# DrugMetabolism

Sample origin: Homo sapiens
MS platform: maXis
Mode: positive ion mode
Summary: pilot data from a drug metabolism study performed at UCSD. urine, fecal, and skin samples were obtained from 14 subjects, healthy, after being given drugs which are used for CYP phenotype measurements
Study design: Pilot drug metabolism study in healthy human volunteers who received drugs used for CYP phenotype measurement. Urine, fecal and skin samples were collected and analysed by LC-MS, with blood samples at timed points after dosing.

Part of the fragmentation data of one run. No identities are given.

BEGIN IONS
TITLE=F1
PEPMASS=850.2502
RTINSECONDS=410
786.9798 14
537.0035 14
446.1207 26
445.1178 27
431.0839 19
430.0800 18
429.0866 26
373.1012 14
373.0769 12
371.1017 88
358.0813 16
357.0587 17
356.0730 36
355.0667 100
341.0139 13
300.0581 18
299.0601 47
223.0616 19
END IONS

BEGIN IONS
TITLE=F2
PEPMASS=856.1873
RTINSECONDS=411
852.6848 51
634.5145 35
624.3021 41
616.8770 40
573.5462 30
564.8388 40
514.7433 37
493.6765 41
487.1539 42
475.7768 30
467.0763 34
360.0348 31
356.0811 45
345.1683 43
325.3979 100
283.0664 37
281.0871 35
281.0430 44
END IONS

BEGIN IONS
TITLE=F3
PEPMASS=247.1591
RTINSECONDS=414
206.1398 6
196.8607 5
190.9986 3
189.0146 3
147.9620 5
145.9667 5
137.0285 4
125.0888 10
124.0858 100
107.9677 5
107.0550 4
80.9479 5
END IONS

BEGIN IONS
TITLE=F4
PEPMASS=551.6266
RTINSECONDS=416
551.6318 100
526.9856 8
513.3978 8
507.9487 8
481.3026 10
437.2156 8
377.7769 8
348.9688 8
276.8836 14
270.8604 10
269.8349 11
224.8685 10
198.1291 17
185.1166 8
140.0680 12
137.0448 13
107.9650 8
90.9755 9
END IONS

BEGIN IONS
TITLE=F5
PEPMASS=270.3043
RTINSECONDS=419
254.2418 100
186.2242 89
185.9663 49
END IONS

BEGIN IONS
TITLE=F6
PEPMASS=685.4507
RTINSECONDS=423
683.3545 57
651.2283 68
548.5886 64
514.9923 83
487.8053 57
391.8487 53
384.9672 72
372.1279 100
310.8272 55
306.9901 57
286.0872 74
279.0528 62
210.0403 57
209.0237 75
206.8992 53
198.8548 60
125.0049 59
80.9458 68
END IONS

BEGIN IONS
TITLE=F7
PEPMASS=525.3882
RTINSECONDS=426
525.3879 100
523.5960 15
522.6025 58
522.4018 10
413.0691 12
358.9581 11
335.1215 9
303.9534 13
299.3539 9
294.2269 12
288.8693 11
216.9219 10
213.0066 9
196.8620 10
190.9010 12
180.8601 10
136.0473 13
80.9489 9
END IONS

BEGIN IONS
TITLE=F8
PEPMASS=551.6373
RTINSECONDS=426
551.6322 100
549.5294 7
548.4487 7
415.7743 10
393.8326 7
385.2196 7
338.8275 7
315.1781 8
299.8654 10
299.1102 7
298.3528 12
281.1104 9
258.8154 8
257.0432 7
256.8230 10
225.8769 7
213.8963 7
80.9485 7
END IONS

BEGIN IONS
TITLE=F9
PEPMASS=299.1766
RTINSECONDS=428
283.1850 62
275.9798 69
254.1574 45
211.1309 55
184.8872 53
168.1826 40
129.9908 42
107.9754 65
90.9768 100
END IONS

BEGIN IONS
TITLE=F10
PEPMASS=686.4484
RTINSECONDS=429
686.4471 100
671.5067 17
559.5250 19
546.9366 16
527.0314 16
469.2270 17
424.0451 19
357.0652 15
333.1582 14
304.9732 16
287.8557 14
286.1052 14
281.8359 14
253.1409 14
250.1889 17
241.8564 21
191.0002 19
123.0412 17
END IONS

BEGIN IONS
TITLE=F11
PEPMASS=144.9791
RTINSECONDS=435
144.9825 26
131.9595 43
122.9685 5
121.9670 100
121.9322 7
117.9558 8
116.9737 8
115.9621 17
END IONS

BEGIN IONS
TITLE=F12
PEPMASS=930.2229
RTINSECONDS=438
930.2294 100
835.6361 8
802.0168 9
784.9883 7
738.9124 8
685.4716 8
511.0211 7
432.7613 7
430.0909 7
372.1090 17
371.1026 7
362.9283 8
357.0617 8
356.0768 7
347.9203 9
322.9725 7
226.9533 8
216.9221 7
END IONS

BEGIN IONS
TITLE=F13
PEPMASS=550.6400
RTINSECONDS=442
548.2414 49
522.2623 43
475.9126 42
472.3565 47
459.2543 43
417.8672 40
350.9189 47
334.0790 43
306.2361 44
298.3409 69
296.3406 56
261.1318 44
242.8464 40
216.0332 56
176.9754 44
128.9505 46
82.9439 100
80.9326 39
END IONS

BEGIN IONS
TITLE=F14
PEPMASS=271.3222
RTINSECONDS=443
254.2487 38
187.2214 100
186.2158 67
184.8812 52
175.0468 55
133.9758 79
END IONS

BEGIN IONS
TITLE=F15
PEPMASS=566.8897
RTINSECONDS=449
519.0497 13
507.8213 9
498.9023 15
430.9107 12
427.8771 10
362.9272 51
318.8926 11
300.3085 9
283.2973 13
282.2780 23
228.9586 15
226.9533 100
223.9116 9
200.1139 8
175.8711 11
158.9626 77
133.0901 18
90.9755 32
END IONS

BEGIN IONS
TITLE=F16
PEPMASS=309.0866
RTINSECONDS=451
307.1322 13
303.8808 16
290.8840 26
287.8741 14
286.8812 45
284.8899 15
283.8815 17
276.8713 36
270.0576 20
268.0614 63
265.9128 19
262.8799 41
258.8626 39
226.8607 14
181.9937 13
158.9645 24
139.9868 13
90.9767 100
END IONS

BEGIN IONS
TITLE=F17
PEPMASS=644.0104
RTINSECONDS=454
644.0081 100
619.6562 9
602.7512 7
601.8520 13
585.1925 8
557.3337 9
555.0338 10
526.3304 9
524.8055 9
409.7834 9
392.1519 9
310.8875 8
290.9180 7
236.8817 13
214.9129 7
195.0439 9
190.0982 9
188.9167 8
END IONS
